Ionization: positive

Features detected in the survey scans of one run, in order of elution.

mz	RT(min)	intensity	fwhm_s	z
647.614	17.69	1.1e2	3	-
945.862	17.69	5.2e1	6	-
242.937	17.69	3.2e1	5	-
406.331	17.69	3.2e1	6	-
559.534	17.69	2.9e1	5	-
579.568	17.70	1.0e2	2	-
734.770	17.70	9.4e1	4	-
809.878	17.70	7.5e1	6	-
1722.698	17.70	2.2e1	4	-
667.615	17.71	6.8e1	5	-
758.746	17.71	5.9e1	4	-
742.725	17.71	5.3e1	3	-
421.343	17.71	3.7e1	5	-
605.914	17.72	5.2e1	7	-
470.469	17.72	3.7e1	2	-
601.537	17.72	8.2e1	5	-
560.525	17.73	1.1e2	6	-
617.585	17.73	1.1e2	3	-
563.527	17.73	8.9e1	11	-
559.497	17.73	5.8e1	4	-
725.683	17.73	5.0e1	4	-
511.507	17.73	4.7e1	4	-
745.720	17.73	4.0e1	5	-
1142.749	17.73	3.3e1	5	-
671.623	17.74	1.1e2	6	-
692.705	17.74	1.1e2	5	-
704.701	17.74	1.0e2	5	-
687.656	17.74	8.5e1	3	-
600.563	17.74	8.4e1	5	-
588.551	17.75	1.2e2	3	-
672.644	17.75	1.1e2	6	-
536.517	17.75	1.1e2	9	-
574.540	17.75	1.1e2	6	-
716.711	17.75	8.3e1	4	-
520.489	17.75	8.1e1	4	-
699.660	17.75	7.5e1	6	-
547.505	17.75	6.9e1	3	-
508.496	17.75	6.9e1	4	-
738.690	17.75	5.3e1	5	-
531.469	17.75	4.8e1	5	-
